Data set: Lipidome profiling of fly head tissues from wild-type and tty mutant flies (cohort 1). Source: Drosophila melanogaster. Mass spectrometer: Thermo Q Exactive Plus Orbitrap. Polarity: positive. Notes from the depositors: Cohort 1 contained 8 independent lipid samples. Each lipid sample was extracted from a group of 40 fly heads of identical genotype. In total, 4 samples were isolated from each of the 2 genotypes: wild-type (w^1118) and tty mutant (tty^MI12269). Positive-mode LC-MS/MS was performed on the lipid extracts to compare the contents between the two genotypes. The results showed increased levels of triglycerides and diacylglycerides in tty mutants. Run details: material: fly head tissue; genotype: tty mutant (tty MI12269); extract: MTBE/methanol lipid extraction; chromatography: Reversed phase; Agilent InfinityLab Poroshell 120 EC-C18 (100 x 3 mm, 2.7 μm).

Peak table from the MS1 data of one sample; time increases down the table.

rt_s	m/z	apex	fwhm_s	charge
699	386.363	6.3e4	28	-
699	353.341	5.5e5	12	-
699	358.308	4.6e5	10	-
699	381.384	2.6e5	11	1
699	825.448	2.0e5	13	-
699	436.399	1.1e5	11	1
699	511.455	1.1e5	14	-
699	805.487	8.1e4	16	-
699	375.323	7.8e4	9	-
699	398.399	7.6e4	12	-
699	561.535	6.4e4	15	-
699	752.447	5.8e4	12	1
700	518.358	8.2e4	12	-
700	400.378	6.6e4	30	-
701	824.445	3.8e5	12	-
701	354.345	1.3e5	10	-
701	337.346	1.0e5	18	-
701	567.380	9.8e4	12	1
701	453.373	9.5e4	11	-
701	826.450	5.4e4	13	-
701	496.376	5.3e5	11	1
701	510.452	3.3e5	13	-
701	311.179	3.2e5	11	-
701	311.277	3.1e5	10	-
701	319.299	1.8e5	12	1
701	818.437	1.1e5	13	-
701	546.401	8.6e4	13	-
701	441.355	7.8e4	10	-
701	328.206	7.5e4	13	-
701	440.446	6.0e4	20	-
701	658.525	5.7e4	12	-
702	850.534	1.4e5	10	1
702	419.373	9.3e4	9	-
703	545.398	2.4e5	12	-
703	819.441	6.8e4	11	-
703	783.490	2.6e5	13	-
703	372.256	1.8e5	12	-
703	312.183	8.5e4	10	-
703	875.465	7.2e4	11	1
703	607.552	7.1e4	12	-
703	379.282	5.2e4	19	-
704	571.472	4.7e5	15	-
704	831.502	3.8e5	10	1
704	853.483	3.6e5	11	1
704	414.430	1.5e5	11	1
704	603.449	1.4e5	11	-
704	354.336	1.4e5	13	-
704	846.427	5.4e4	11	-
704	393.290	4.5e5	12	1
704	798.512	2.9e5	16	1
704	559.519	2.5e5	17	-
704	351.326	1.7e5	14	-
704	522.460	1.6e5	18	-
704	621.460	1.4e5	11	1
704	810.549	7.3e4	10	1
704	606.413	7.3e4	13	-
704	415.335	6.7e4	11	-
705	464.373	4.7e5	12	1
705	429.240	1.1e5	11	1
706	849.531	4.5e5	12	-
706	363.302	5.6e4	8	-
706	572.475	1.8e5	15	-
706	422.326	1.4e5	11	-
706	450.357	1.2e5	11	1
707	423.308	6.9e4	8	-
707	448.378	5.6e4	14	-
707	418.352	1.4e5	11	1
708	778.463	3.1e5	9	1
708	383.315	2.0e5	13	1
708	750.562	1.7e5	11	-
708	706.465	1.7e5	12	-
708	430.389	1.5e5	15	1
708	409.271	1.3e5	10	-
708	783.923	8.4e4	10	-
708	355.357	6.2e4	22	-
708	521.456	4.0e5	17	-
708	324.326	1.6e5	12	1
708	560.523	1.1e5	13	-
708	852.468	7.3e4	7	-
708	470.448	6.2e4	13	-
709	365.302	5.4e5	8	1
709	494.411	1.4e5	11	-
709	753.511	6.2e4	10	-
709	509.456	6.0e4	11	-
709	559.472	5.2e4	15	1
709	710.496	1.5e5	11	1
709	837.531	6.5e4	10	-
709	715.452	5.6e4	11	-
710	826.534	3.2e5	11	-
710	547.519	2.9e5	13	-
710	402.357	2.5e5	12	1
710	758.487	2.0e5	11	-
710	460.427	1.4e5	11	-
710	374.362	8.9e4	15	-
710	783.574	8.0e4	8	1
710	516.426	7.6e4	26	-
710	763.605	6.8e4	6	-
710	604.453	5.5e4	12	-
710	765.467	5.1e4	10	-
710	444.404	3.9e5	15	-
710	431.237	1.9e5	13	-
710	851.465	1.3e5	9	-
710	465.242	1.3e5	15	-
710	397.346	1.1e5	14	1
710	343.320	1.0e5	11	-
710	761.515	9.6e4	9	-
710	751.566	8.7e4	13	-
710	707.469	8.2e4	11	-
711	419.237	1.5e5	16	-
712	901.481	2.8e5	6	1
712	447.232	1.1e5	12	-
712	714.506	6.8e4	18	-
712	574.377	5.8e4	11	-
712	373.322	4.6e5	11	-
712	788.506	1.8e5	13	1
712	760.512	1.7e5	11	-
712	445.408	1.3e5	12	-
712	360.347	9.3e4	12	-
712	902.575	8.8e4	11	-
712	896.476	8.5e4	10	1
712	827.537	8.2e4	11	-
712	474.442	7.8e4	12	-
712	900.542	5.8e4	9	-
712	418.380	5.7e4	12	-
712	420.240	5.4e4	13	-
713	845.457	7.0e4	11	-
713	784.425	7.0e4	10	-
713	601.306	5.6e4	11	-
713	548.523	1.3e5	12	1
713	926.559	7.1e4	17	1
713	375.289	5.8e4	39	-
714	895.473	1.8e5	8	-
714	838.522	1.6e5	12	1
714	831.487	6.8e4	7	-
714	660.504	1.9e5	12	-
714	795.501	8.7e4	15	-
714	682.486	8.1e4	7	-
714	432.240	6.8e4	13	-
714	499.455	6.4e4	11	-
714	501.462	5.9e4	10	-
714	836.491	5.6e4	10	-
714	628.877	5.5e4	12	-
715	365.341	1.5e5	16	-
715	744.480	1.2e5	13	1
715	860.504	1.1e5	11	1
715	754.463	8.7e4	15	-
715	410.374	8.5e4	10	-
715	810.488	8.3e4	13	-
715	663.478	6.4e4	15	-
715	307.299	5.5e4	33	-
715	826.460	2.4e5	13	1
715	600.497	7.1e4	9	-
715	435.314	6.9e4	34	-
716	498.451	1.6e5	13	-
716	812.527	1.3e5	16	-
716	731.550	1.2e5	9	1
716	562.567	1.0e5	9	-
716	661.508	8.8e4	11	-
716	554.441	8.2e4	10	1
716	730.501	7.3e4	23	1
716	972.472	7.1e4	13	1
716	752.528	5.4e4	12	-
716	344.316	5.3e4	42	-
716	733.484	4.0e5	13	1
716	741.467	1.7e5	12	-
716	662.475	1.3e5	11	-
716	536.475	6.4e4	17	-
716	346.295	6.2e4	8	-
717	674.475	2.5e5	14	1
717	820.452	1.9e5	12	-
717	716.531	1.2e5	10	1
717	328.292	7.8e4	9	-
717	672.457	5.5e4	10	-
717	845.517	5.4e4	8	-
717	359.294	2.2e5	11	1
717	642.493	6.3e4	9	-
717	437.435	6.0e4	17	-
717	585.487	5.6e4	14	-
718	786.508	1.2e5	11	-
718	883.616	5.6e4	12	-
719	606.468	3.0e5	11	-
719	358.310	2.7e5	16	-
719	730.546	2.5e5	13	-
719	369.372	1.3e5	16	-
719	356.352	8.6e4	18	-
719	740.522	7.6e4	15	-
719	364.369	6.5e4	9	-
719	682.384	6.4e4	5	-
719	722.419	5.8e4	11	-
719	486.415	5.6e4	19	-
719	535.299	5.4e4	11	-
719	327.289	2.2e5	13	-
719	610.444	8.6e4	14	-
719	802.522	8.4e4	11	-
719	742.471	8.1e4	12	-
719	869.601	6.6e4	10	-
719	752.507	5.6e4	11	-
720	719.485	1.9e5	11	1
720	351.362	7.0e4	17	-
720	447.338	6.6e4	9	-
